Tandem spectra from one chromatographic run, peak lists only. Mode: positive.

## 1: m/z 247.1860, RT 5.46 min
• 205.0468(5)
• 190.0227(8)
• 189.0702(10)
• 176.0603(10)
• 166.1402(6)
• 166.0531(6)
• 165.1384(88)
• 84.0633(10)
• 83.0617(100)

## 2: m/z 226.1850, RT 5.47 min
• 224.1407(14)
• 211.1386(48)
• 211.1281(31)
• 210.1297(100)
• 198.1219(6)
• 197.1250(7)
• 197.1094(6)
• 196.1145(52)
• 196.1065(17)
• 185.1178(8)
• 183.0061(7)
• 182.1010(8)
• 182.0931(7)
• 170.0960(5)
• 162.0587(16)
• 157.0877(10)
• 154.0707(5)
• 149.0214(7)
• 145.1405(6)
• 145.1005(6)
• 145.0773(7)
• 144.1453(16)
• 144.1375(33)
• 144.0847(15)
• 144.0762(5)
• 135.0855(5)
• 127.1096(6)
• 122.0254(6)
• 109.1090(17)
• 109.1002(14)
• 107.0835(6)
• 83.0933(12)
• 83.0839(5)
• 67.0572(5)
• 66.0459(6)
• 55.0563(5)

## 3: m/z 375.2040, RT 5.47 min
• 335.1710(47)
• 294.2083(100)
• 294.0896(55)
• 210.1552(38)
• 208.0296(38)
• 196.1737(38)
• 133.0707(57)
• 114.0902(44)

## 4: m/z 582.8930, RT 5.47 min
• 574.4108(28)
• 573.9119(31)
• 517.8737(27)
• 517.3668(20)
• 510.8759(43)
• 510.3763(82)
• 501.3532(17)
• 479.0129(18)
• 454.3364(24)
• 453.8368(56)
• 453.3503(23)
• 445.3288(16)
• 444.8224(19)
• 418.6560(17)
• 397.7899(29)
• 397.2950(44)
• 388.2908(40)
• 388.2772(19)
• 359.2695(20)
• 358.2629(24)
• 355.2239(19)
• 341.2518(21)
• 341.2378(17)
• 337.2103(19)
• 331.7533(25)
• 324.7576(30)
• 324.2852(22)
• 275.2095(25)
• 245.1926(19)
• 245.1833(16)
• 228.1659(16)
• 223.1510(37)
• 210.1523(25)
• 206.1287(16)
• 114.0979(26)
• 114.0918(100)

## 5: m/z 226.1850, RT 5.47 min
• 212.1383(11)
• 211.1457(47)
• 211.1331(47)
• 210.1279(100)
• 208.0820(5)
• 198.1341(5)
• 197.1142(14)
• 196.1121(89)
• 195.1011(7)
• 184.1156(21)
• 182.0993(16)
• 170.0998(9)
• 162.0532(5)
• 144.1368(18)
• 144.0821(7)
• 119.0969(10)
• 116.0551(5)
• 115.0484(5)
• 111.0846(6)
• 109.1005(14)
• 104.9629(5)
• 83.0863(6)
• 81.0670(5)
• 67.0528(7)
• 56.0539(4)
• 55.0551(5)

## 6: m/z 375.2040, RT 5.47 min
• 347.2772(100)
• 332.1826(63)
• 313.1750(59)
• 294.2035(97)
• 293.0979(76)
• 114.0902(72)

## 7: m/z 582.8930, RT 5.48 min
• 582.8953(100)
• 575.2323(23)
• 574.9090(16)
• 574.4086(18)
• 573.9223(19)
• 517.3902(11)
• 517.3638(9)
• 510.8670(9)
• 510.4013(10)
• 510.3814(19)
• 501.3727(14)
• 471.3680(12)
• 463.3499(12)
• 460.3324(13)
• 454.3457(29)
• 453.8349(43)
• 444.8269(22)
• 438.3326(12)
• 389.2914(16)
• 388.7908(12)
• 388.2936(21)
• 381.7980(17)
• 358.2739(13)
• 341.2421(19)
• 340.7456(9)
• 331.7542(11)
• 324.7587(20)
• 323.2341(18)
• 275.1971(10)
• 268.2108(9)
• 242.1402(11)
• 228.1594(59)
• 224.1298(16)
• 210.1525(20)
• 114.0893(45)
• 100.1103(12)

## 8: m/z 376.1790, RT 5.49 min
• 369.1637(26)
• 359.2187(40)
• 345.1041(30)
• 340.2657(50)
• 335.1571(30)
• 333.0463(40)
• 318.1030(44)
• 316.1089(42)
• 311.1210(56)
• 303.2417(31)
• 294.2076(60)
• 291.1951(32)
• 284.2257(34)
• 277.1678(49)
• 277.1506(31)
• 276.1630(98)
• 267.1911(32)
• 258.1140(31)
• 258.0104(35)
• 255.0417(26)
• 249.0594(85)
• 229.1474(28)
• 227.1814(44)
• 215.0811(35)
• 214.1964(31)
• 214.0810(40)
• 202.9756(28)
• 196.1788(40)
• 194.1194(32)
• 176.1527(27)
• 160.1126(41)
• 149.0257(49)
• 140.0790(37)
• 137.0582(27)
• 114.0979(100)
• 114.0921(41)

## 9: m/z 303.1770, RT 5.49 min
• 221.1308(44)
• 204.1208(7)
• 203.1186(100)
• 139.0502(13)
• 121.0397(45)

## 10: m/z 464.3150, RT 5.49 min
• 455.7014(27)
• 453.3410(20)
• 446.3756(28)
• 439.3777(46)
• 388.2817(22)
• 381.2913(21)
• 342.2719(44)
• 340.2719(37)
• 336.2383(19)
• 334.9290(25)
• 333.2608(17)
• 326.2845(30)
• 325.2690(19)
• 312.1711(21)
• 303.1426(22)
• 286.8831(18)
• 276.7224(19)
• 275.2022(33)
• 268.7111(27)
• 228.1589(19)
• 228.0612(21)
• 227.1837(39)
• 226.2000(33)
• 223.1456(17)
• 217.1664(31)
• 210.1497(33)
• 196.1697(22)
• 155.1296(64)
• 152.0967(23)
• 148.1245(17)
• 128.0737(25)
• 114.0953(100)
• 114.0897(28)
• 113.1102(22)
• 111.0425(25)
• 100.1102(21)

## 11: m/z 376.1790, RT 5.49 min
• 362.2514(26)
• 360.1282(36)
• 358.2696(34)
• 326.3011(36)
• 319.0830(31)
• 318.1379(36)
• 318.0973(26)
• 317.1470(40)
• 304.0339(23)
• 295.1710(40)
• 295.1493(27)
• 294.1703(54)
• 294.1028(41)
• 294.0841(48)
• 291.1188(24)
• 277.1794(34)
• 276.1636(73)
• 239.1461(25)
• 232.9845(26)
• 230.1685(24)
• 227.8076(34)
• 220.1921(49)
• 215.9825(25)
• 214.0912(35)
• 212.0319(35)
• 203.9625(44)
• 201.9702(37)
• 186.1366(24)
• 158.1772(69)
• 155.0553(40)
• 128.0755(25)
• 126.0555(25)
• 114.0981(100)
• 114.0924(56)
• 113.1224(24)
• 100.1146(94)

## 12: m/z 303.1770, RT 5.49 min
• 221.1364(7)
• 221.1268(22)
• 204.1175(5)
• 203.1260(34)
• 203.1166(100)
• 179.9987(7)
• 139.0503(12)
• 121.0475(21)
• 121.0382(52)

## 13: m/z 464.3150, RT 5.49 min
• 464.3097(100)
• 455.3331(7)
• 447.1125(6)
• 439.3590(8)
• 436.3240(14)
• 425.3637(14)
• 383.2032(9)
• 345.0945(7)
• 342.2941(8)
• 340.2707(5)
• 333.2643(5)
• 326.2764(17)
• 324.2483(12)
• 303.8509(6)
• 301.1602(5)
• 275.1967(6)
• 268.7192(6)
• 268.2124(14)
• 252.0995(5)
• 250.0892(7)
• 220.1826(19)
• 213.2075(5)
• 211.1620(6)
• 210.1551(13)
• 210.1471(15)
• 199.0453(7)
• 196.1724(17)
• 164.1518(9)
• 162.1167(6)
• 148.1230(5)
• 128.0722(5)
• 126.0936(6)
• 114.0942(22)
• 101.1169(5)
• 100.1146(7)
• 86.1030(8)

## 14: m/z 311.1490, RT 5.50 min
• 230.1047(5)
• 229.1009(56)
• 212.0947(8)
• 211.0901(100)
• 113.0170(20)

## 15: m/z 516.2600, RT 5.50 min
• 516.2820(100)

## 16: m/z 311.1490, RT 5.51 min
• 229.1010(62)
• 212.0927(7)
• 211.0902(100)
• 113.0170(22)

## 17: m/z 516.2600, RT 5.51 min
• 516.2813(100)

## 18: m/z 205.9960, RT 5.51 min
• 191.0099(7)
• 189.1409(13)
• 179.0734(9)
• 177.9158(7)
• 172.1128(9)
• 161.0324(9)
• 149.0214(10)
• 148.1190(7)
• 147.0197(20)
• 146.0043(17)
• 135.0242(10)
• 135.0065(9)
• 133.0435(7)
• 131.0705(12)
• 131.0345(8)
• 130.0630(13)
• 121.0335(9)
• 121.0262(9)
• 121.0066(8)
• 120.0852(10)
• 118.0654(22)
• 117.0744(7)
• 117.0588(36)
• 116.0539(8)
• 111.0182(11)
• 107.0669(19)
• 107.0595(100)
• 106.9852(17)
• 103.0527(6)
• 103.0404(10)
• 101.0381(9)
• 98.9657(7)
• 97.0686(6)
• 92.0585(9)
• 91.0512(17)
• 65.0381(8)

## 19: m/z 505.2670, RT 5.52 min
• 505.2687(59)
• 487.1976(21)
• 471.1979(14)
• 440.1579(27)
• 407.3366(11)
• 397.6624(12)
• 383.8216(16)
• 376.2093(21)
• 353.2137(11)
• 309.1235(17)
• 271.1334(13)
• 258.2210(25)
• 240.0937(12)
• 221.1307(12)
• 219.0809(12)
• 210.1594(20)
• 210.1137(26)
• 202.0514(16)
• 189.0861(12)
• 188.1030(28)
• 177.1145(48)
• 175.1018(18)
• 145.0605(13)
• 144.0768(100)
• 133.0927(35)
• 133.0849(63)
• 131.0930(16)
• 114.0928(39)
• 89.0621(90)
• 83.0890(13)

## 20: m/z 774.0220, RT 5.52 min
• 774.0289(100)
• 185.0632(1)

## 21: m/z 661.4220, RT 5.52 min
• 613.7238(53)
• 488.3914(100)
• 164.0354(56)

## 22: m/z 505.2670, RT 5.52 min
• 505.2620(47)
• 496.8222(13)
• 483.6633(20)
• 482.8208(12)
• 469.2829(11)
• 455.8328(13)
• 433.2857(13)
• 424.1620(11)
• 423.2072(18)
• 398.7547(15)
• 378.1349(15)
• 361.3118(24)
• 349.1938(11)
• 333.0940(16)
• 325.2750(15)
• 243.7698(18)
• 210.1597(24)
• 210.1151(17)
• 209.0634(11)
• 189.1298(11)
• 177.1127(66)
• 166.0871(32)
• 145.0902(19)
• 144.0809(56)
• 144.0732(32)
• 133.0874(100)
• 114.0929(68)
• 96.0883(11)
• 89.0580(33)

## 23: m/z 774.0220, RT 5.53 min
• 774.4723(1)
• 774.3911(1)
• 774.3633(1)
• 774.2917(1)
• 774.0302(100)
• 773.5225(1)

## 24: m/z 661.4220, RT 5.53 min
• 661.8297(1)
• 661.5004(1)
• 661.4376(100)
• 661.3234(1)
• 660.9595(1)
• 660.9278(1)

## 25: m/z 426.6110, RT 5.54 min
• 421.3624(13)
• 340.2668(11)
• 326.2829(19)
• 324.7530(21)
• 323.2344(16)
• 322.2577(23)
• 322.2363(13)
• 318.0919(13)
• 310.2595(13)
• 309.2606(13)
• 296.6869(13)
• 282.1274(12)
• 276.7188(11)
• 268.2109(33)
• 228.1593(15)
• 226.2020(14)
• 220.1893(11)
• 220.1807(14)
• 217.1836(12)
• 215.1270(55)
• 215.1030(10)
• 210.1641(11)
• 210.1530(15)
• 210.1412(17)
• 209.1642(13)
• 207.1440(13)
• 205.1631(12)
• 196.1780(11)
• 196.1679(36)
• 182.1554(13)
• 155.1304(24)
• 148.1217(36)
• 115.0958(16)
• 114.0943(60)
• 114.0875(100)
• 100.1130(40)

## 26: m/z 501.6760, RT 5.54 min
• 460.1425(14)
• 456.4024(14)
• 446.3705(26)
• 446.3569(22)
• 439.3659(24)
• 438.3469(14)
• 436.3124(15)
• 405.9926(19)
• 389.8298(12)
• 382.2928(14)
• 381.3024(14)
• 340.2760(13)
• 340.2627(11)
• 331.7438(15)
• 331.2585(17)
• 324.7634(18)
• 323.2375(12)
• 322.2581(20)
• 309.2448(12)
• 276.7343(22)
• 269.2186(13)
• 268.2122(31)
• 228.1608(20)
• 227.1786(16)
• 220.1841(13)
• 212.1682(21)
• 210.1568(16)
• 210.1474(12)
• 209.1694(24)
• 205.1633(14)
• 204.1736(11)
• 196.1754(17)
• 196.1645(14)
• 148.1172(12)
• 114.1015(21)
• 114.0905(100)

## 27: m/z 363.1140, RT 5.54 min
• 363.1160(12)
• 345.2061(11)
• 345.1758(17)
• 329.1646(6)
• 328.0703(8)
• 305.1568(9)
• 305.1386(13)
• 305.1230(9)
• 305.0995(28)
• 301.1763(8)
• 289.0598(13)
• 281.1280(13)
• 275.1577(14)
• 274.0529(7)
• 257.0920(9)
• 254.0723(7)
• 254.0330(17)
• 247.0619(100)
• 247.0272(7)
• 236.0605(20)
• 226.1980(8)
• 225.1009(7)
• 220.1899(7)
• 200.1503(12)
• 197.1445(8)
• 178.0764(8)
• 161.0539(8)
• 157.0865(35)
• 153.1008(9)
• 140.1136(6)
• 135.0599(9)
• 133.0881(11)
• 127.0724(8)
• 88.1133(11)
• 83.0893(8)
• 67.0581(11)

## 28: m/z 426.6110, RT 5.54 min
• 409.0718(6)
• 408.3313(6)
• 387.0677(10)
• 333.2660(14)
• 326.2793(24)
• 324.7496(8)
• 323.2385(14)
• 309.0995(6)
• 285.2447(6)
• 277.2267(15)
• 276.7469(7)
• 276.7321(7)
• 268.7213(18)
• 268.2114(11)
• 266.2287(7)
• 253.0522(6)
• 229.2082(6)
• 228.1631(18)
• 220.1843(14)
• 215.1315(6)
• 213.2019(19)
• 213.1912(7)
• 212.1668(14)
• 210.1501(15)
• 209.1624(14)
• 196.1684(15)
• 183.1258(10)
• 182.1582(7)
• 164.1516(6)
• 155.1308(14)
• 148.1218(10)
• 126.0935(6)
• 115.1061(12)
• 114.0997(26)
• 114.0904(100)
• 100.1137(23)

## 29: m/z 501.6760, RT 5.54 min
• 446.8556(14)
• 446.3528(33)
• 445.8343(15)
• 435.3460(18)
• 420.8265(22)
• 390.3190(13)
• 380.7995(15)
• 341.2671(22)
• 341.2480(20)
• 340.2568(24)
• 338.6580(12)
• 333.2642(25)
• 332.2537(15)
• 326.2846(13)
• 324.7628(39)
• 324.7505(24)
• 323.2417(15)
• 322.2477(13)
• 292.2248(29)
• 284.2298(20)
• 276.7371(21)
• 275.2142(20)
• 268.7154(18)
• 268.2125(39)
• 267.7194(17)
• 244.1978(12)
• 230.2371(16)
• 228.1606(27)
• 227.1816(12)
• 220.1842(20)
• 210.1483(28)
• 196.1783(24)
• 182.1584(12)
• 155.1340(45)
• 114.0981(39)
• 114.0907(100)

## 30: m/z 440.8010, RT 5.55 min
• 435.3383(9)
• 422.3410(6)
• 413.3536(7)
• 383.2119(7)
• 379.3012(11)
• 379.1824(9)
• 340.2602(7)
• 337.2151(13)
• 326.2946(7)
• 326.2799(11)
• 323.2364(6)
• 309.2581(8)
• 279.2130(6)
• 276.7316(6)
• 276.7225(12)
• 268.2136(8)
• 265.2278(9)
• 238.1947(8)
• 228.1642(20)
• 227.1745(22)
• 220.1833(6)
• 213.2068(6)
• 213.1938(10)
• 211.1821(7)
• 210.1500(20)
• 209.1667(13)
• 198.1486(8)
• 196.1779(15)
• 196.1694(14)
• 184.1655(10)
• 155.1330(20)
• 155.1253(8)
• 115.0949(12)
• 114.0909(100)
• 112.1103(8)
• 69.0714(6)

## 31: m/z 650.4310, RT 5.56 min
• 641.9501(91)
• 641.4424(82)
• 636.7415(10)
• 623.3890(11)
• 586.4125(30)
• 585.4020(23)
• 584.9017(12)
• 584.4078(18)
• 578.9297(20)
• 578.9037(48)
• 578.4128(27)
• 578.3969(28)
• 577.9297(100)
• 577.9036(93)
• 573.0215(11)
• 531.2592(15)
• 528.3667(17)
• 522.3865(12)
• 521.8737(14)
• 521.3635(100)
• 512.8667(19)
• 505.3642(11)
• 465.3426(47)
• 464.8297(42)
• 450.3468(12)
• 408.2917(13)
• 343.7451(18)
• 341.2416(28)
• 229.1810(10)
• 228.1632(23)
• 202.0695(11)
• 162.0637(10)
• 140.0754(11)
• 128.1054(10)
• 114.0926(20)

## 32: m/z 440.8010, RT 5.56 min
• 397.3195(6)
• 392.2926(5)
• 359.1620(5)
• 358.2650(4)
• 326.2892(8)
• 323.2534(5)
• 323.2378(8)
• 322.2649(7)
• 322.2498(5)
• 310.2585(6)
• 309.2651(4)
• 303.7514(4)
• 276.7220(6)
• 269.2362(5)
• 268.7121(6)
• 268.2340(5)
• 268.2164(14)
• 266.2162(14)
• 247.1345(5)
• 228.1626(19)
• 213.1937(8)
• 212.1802(5)
• 210.1510(34)
• 209.1653(7)
• 209.1556(5)
• 201.1953(4)
• 198.1567(6)
• 196.1695(11)
• 184.1736(9)
• 156.1350(6)
• 155.1333(6)
• 155.1267(5)
• 115.0972(7)
• 114.0917(100)
• 100.1157(7)

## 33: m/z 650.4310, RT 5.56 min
• 642.4556(17)
• 642.4260(11)
• 641.9658(24)
• 641.9400(55)
• 641.4365(94)
• 633.1699(17)
• 605.5742(12)
• 586.4211(12)
• 585.9159(26)
• 585.4083(37)
• 584.8981(47)
• 579.4146(11)
• 578.9075(22)
• 578.4186(42)
• 578.3986(47)
• 577.9058(100)
• 568.9198(12)
• 553.7883(10)
• 529.8724(21)
• 528.3855(11)
• 522.3829(21)
• 521.8802(38)
• 521.3662(90)
• 519.6611(11)
• 515.8559(11)
• 475.0793(15)
• 465.8249(10)
• 465.3217(12)
• 464.8275(37)
• 455.3314(17)
• 408.2787(19)
• 341.2439(25)
• 228.1567(10)
• 209.1663(12)
• 115.0798(16)
• 114.0918(38)

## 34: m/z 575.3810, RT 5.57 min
• 557.9077(57)
• 530.0762(88)
• 528.3482(57)
• 528.0159(69)
• 495.1391(77)
• 495.0008(63)
• 484.1782(63)
• 478.2428(57)
• 470.8656(63)
• 436.2741(100)
• 397.1448(61)
• 356.0768(56)
• 135.0534(57)
• 112.1165(71)

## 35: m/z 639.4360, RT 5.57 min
• 630.9583(43)
• 630.9388(60)
• 630.4576(95)
• 630.4360(39)
• 625.4104(24)
• 603.0917(22)
• 590.3076(23)
• 574.4131(60)
• 573.9031(34)
• 568.4231(24)
• 567.4202(43)
• 566.9161(50)
• 548.8887(21)
• 517.8994(49)
• 510.3754(67)
• 509.8810(31)
• 508.8223(22)
• 503.0291(21)
• 501.3723(25)
• 460.8508(27)
• 454.3263(27)
• 445.3323(37)
• 444.8357(35)
• 438.6610(23)
• 411.6609(28)
• 381.2980(26)
• 360.2528(27)
• 355.2286(25)
• 268.7185(35)
• 228.1629(100)
• 114.0915(52)

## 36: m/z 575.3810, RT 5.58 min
• 539.0383(62)
• 512.4186(58)
• 494.1862(46)
• 485.2109(47)
• 461.3295(84)
• 454.8680(47)
• 447.5052(49)
• 425.3954(77)
• 396.3204(47)
• 395.2134(57)
• 394.1468(100)
• 392.2985(50)
• 368.8103(81)
• 356.2469(59)
• 298.2121(70)
• 265.1079(47)
• 114.0944(80)
• 109.0884(58)

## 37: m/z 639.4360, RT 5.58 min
• 631.4470(15)
• 630.9539(49)
• 630.4489(100)
• 622.4393(16)
• 621.4739(16)
• 574.9154(20)
• 574.4135(20)
• 573.9029(41)
• 573.4215(14)
• 567.4315(27)
• 566.9059(15)
• 551.7931(15)
• 539.8550(20)
• 534.8597(34)
• 511.3815(37)
• 510.3758(38)
• 501.3686(17)
• 467.3236(12)
• 454.3206(22)
• 444.8422(24)
• 440.2004(14)
• 437.8310(23)
• 407.7627(19)
• 397.2923(22)
• 388.2840(19)
• 358.2776(23)
• 345.2666(13)
• 337.2215(13)
• 276.7454(22)
• 228.1713(14)
• 228.1596(23)
• 224.1346(18)
• 181.0676(12)
• 114.0947(18)
• 102.0578(16)

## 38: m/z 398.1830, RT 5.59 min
• 174.0556(100)
• 159.0315(70)

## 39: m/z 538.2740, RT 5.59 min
• 538.2944(100)

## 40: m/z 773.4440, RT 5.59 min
• 773.5892(1)
• 773.5338(2)
• 773.4496(100)
• 773.3721(1)
• 773.0411(1)

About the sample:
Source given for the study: cover crops
Preparation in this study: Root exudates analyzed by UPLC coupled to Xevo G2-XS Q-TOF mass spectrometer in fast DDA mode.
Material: root exudate
Project: CoverCrop RootExudates LCMS/MS DDA
